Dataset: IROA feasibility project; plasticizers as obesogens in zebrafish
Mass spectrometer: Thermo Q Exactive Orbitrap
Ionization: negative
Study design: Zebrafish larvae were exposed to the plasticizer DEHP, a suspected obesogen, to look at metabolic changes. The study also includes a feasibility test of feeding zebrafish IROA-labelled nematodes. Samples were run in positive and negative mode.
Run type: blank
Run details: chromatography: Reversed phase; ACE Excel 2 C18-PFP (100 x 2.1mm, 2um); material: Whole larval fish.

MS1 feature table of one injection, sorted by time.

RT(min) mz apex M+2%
0.77 404.756 2.9e4 -
0.77 128.900 2.8e4 -
0.77 216.850 2.8e4 -
0.77 400.762 2.6e4 -
0.77 187.861 2.6e4 -
0.77 266.779 2.6e4 -
0.77 396.823 2.4e4 -
0.77 398.820 2.3e4 -
0.77 203.983 9.5e4 -
0.77 168.929 9.3e4 -
0.77 154.928 8.5e4 -
0.77 121.944 7.4e4 -
0.77 163.005 5.1e4 -
0.77 126.903 4.5e4 -
0.77 372.898 3.6e4 -
0.77 322.740 2.7e4 -
0.77 282.903 2.7e4 -
0.77 379.084 2.2e4 -
0.77 380.777 2.1e4 -
0.77 266.878 1.8e4 -
0.77 157.963 1.8e4 -
0.77 188.984 1.8e4 -
0.77 316.882 1.3e5 -
0.77 536.897 1.2e5 -
0.77 228.884 1.2e5 -
0.77 118.952 9.5e4 -
0.77 318.879 9.0e4 -
0.77 88.901 7.4e4 -
0.77 89.076 6.6e4 -
0.77 392.883 6.0e4 -
0.77 173.966 5.0e4 -
0.77 212.887 3.7e4 -
0.77 135.030 3.4e4 -
0.77 338.784 2.9e4 -
0.77 452.915 2.3e4 -
0.78 226.887 1.8e5 -
0.78 119.947 1.6e5 -
0.78 338.864 1.1e5 -
0.78 260.920 9.5e4 -
0.78 280.906 8.6e4 -
0.78 278.829 8.2e4 -
0.78 648.875 6.3e4 -
0.78 377.086 5.7e4 -
0.78 147.950 5.4e4 -
0.78 222.947 5.0e4 -
0.78 336.788 4.1e4 -
0.78 320.743 3.5e4 -
0.78 272.813 3.2e4 -
0.78 84.990 3.1e4 -
0.78 170.926 3.1e4 -
0.78 90.956 3.1e4 -
0.78 214.883 3.0e4 -
0.78 101.980 2.5e4 -
0.78 138.970 2.4e4 -
0.78 270.814 2.1e4 -
0.78 318.745 2.1e4 -
0.78 208.937 2.1e4 -
0.78 134.943 1.7e4 -
0.78 370.902 9.8e4 -
0.78 446.902 8.6e4 -
0.78 340.938 7.4e4 -
0.78 280.826 6.8e4 -
0.78 111.973 5.5e4 -
0.78 211.981 4.3e4 -
0.78 210.972 2.2e4 -
0.78 282.823 2.1e4 -
0.78 157.863 1.8e4 -
0.78 320.876 1.7e4 -
0.78 198.888 4.7e4 -
0.78 174.088 3.5e4 -
0.78 358.947 3.0e4 -
0.79 172.970 7.0e4 -
0.79 202.970 6.8e4 -
0.79 222.886 4.6e4 -
0.79 156.925 3.4e4 -
0.79 112.974 2.3e4 -
0.79 96.960 8.2e4 -
0.79 334.922 7.8e4 -
0.79 138.965 6.4e4 -
0.79 246.970 3.4e4 -
0.79 188.907 2.5e4 -
0.79 140.986 2.2e4 -
0.79 431.104 1.7e4 -
0.80 128.980 1.3e5 -
0.80 288.859 3.2e4 -
0.80 282.841 1.8e4 -
0.80 114.019 5.3e4 -
0.80 179.841 3.9e4 -
0.80 221.852 3.0e4 -
0.80 286.860 2.5e4 -
0.80 118.992 2.4e4 -
0.80 99.019 2.3e4 -
0.80 186.892 2.1e4 -
0.80 126.881 1.9e4 -
0.80 205.840 1.0e5 -
0.80 207.836 9.2e4 -
0.80 184.970 6.4e4 -
0.80 125.873 4.5e4 -
0.80 214.934 3.6e4 -
0.80 223.849 3.4e4 -
0.80 127.870 2.8e4 -
0.80 296.890 2.4e4 -
0.80 163.847 2.3e4 -
0.81 83.024 6.5e4 -
0.81 100.988 3.9e4 -
0.81 209.834 3.8e4 -
0.81 274.889 3.2e4 -
0.81 187.873 2.5e4 -
0.81 225.847 2.5e4 -
0.81 193.840 1.9e4 -
0.81 130.952 5.3e4 -
0.81 140.913 3.7e4 -
0.81 170.871 2.8e4 -
0.81 181.838 2.5e4 -
0.81 298.886 2.4e4 -
0.81 213.853 1.7e4 -
0.81 142.910 2.5e4 -
0.81 320.924 2.0e4 -
0.81 127.999 1.8e4 -
0.82 82.954 1.8e5 -
0.82 170.944 5.2e4 -
0.82 149.009 3.3e4 -
0.82 194.931 2.2e4 -
0.82 172.868 2.0e4 -
0.82 84.951 6.2e4 -
0.82 236.916 5.1e4 -
0.82 228.902 4.0e4 -
0.82 137.981 2.4e4 -
0.82 215.022 2.3e4 -
0.82 138.929 2.1e4 -
0.82 364.882 1.7e4 -
0.82 292.870 1.7e4 -
0.83 252.907 4.8e4 -
0.83 224.883 2.9e4 -
0.83 238.913 1.9e4 -
0.83 89.074 1.1e5 -
0.83 530.879 3.1e4 -
0.83 88.899 1.1e5 -
0.83 178.884 5.5e4 -
0.83 208.947 4.1e4 -
0.83 259.816 2.8e4 -
0.83 642.858 1.8e4 -
0.84 105.019 3.9e4 -
0.84 89.077 2.5e4 -
0.84 86.007 2.4e4 -
0.84 161.850 1.9e4 -
0.84 87.003 6.3e4 -
0.84 230.899 6.2e4 -
0.84 136.932 6.1e4 -
0.84 254.904 1.7e4 -
0.85 238.931 3.5e4 -
0.85 210.914 2.3e4 -
0.86 166.924 1.0e5 -
0.86 246.944 3.8e4 -
0.86 440.884 2.3e4 -
0.86 144.975 3.4e4 -
0.86 132.967 2.2e4 -
0.86 180.881 2.1e4 -
0.86 113.035 1.8e4 -
0.86 377.086 1.8e5 34
0.86 100.988 4.9e4 -
0.86 232.915 4.9e4 -
0.86 146.009 2.3e4 -
0.87 341.109 8.7e4 -
0.87 255.822 8.5e4 -
0.87 224.963 4.2e4 -
0.87 435.043 1.9e4 -
0.87 89.075 1.4e5 -
0.87 257.819 8.2e4 -
0.87 208.917 5.8e4 -
0.87 455.100 2.5e4 -
0.87 142.996 2.2e4 -
0.87 445.073 1.8e4 -
0.88 88.899 1.2e5 -
0.88 133.992 9.1e4 -
0.88 268.953 4.6e4 -
0.88 115.015 2.9e4 -
0.88 234.912 1.9e4 -
0.88 186.986 2.4e4 -
0.88 115.001 1.9e4 -
0.89 343.995 8.1e4 -
0.89 248.960 3.5e4 -
0.89 298.916 1.9e4 -
0.90 89.075 1.3e5 -
0.90 180.900 4.2e4 -
0.90 345.002 3.6e4 -
0.90 137.981 2.0e4 -
0.90 201.069 1.7e5 -
0.90 193.036 4.4e4 -
0.90 169.058 3.2e4 -
0.90 128.035 1.7e4 -
0.90 253.010 1.7e4 -
0.90 148.990 1.7e4 -
0.90 191.040 1.1e5 -
0.90 89.076 7.1e4 -
0.90 245.057 5.8e4 -
0.90 148.954 4.0e4 -
0.90 263.038 3.0e4 -
0.90 210.971 3.0e4 -
0.90 231.978 2.7e4 -
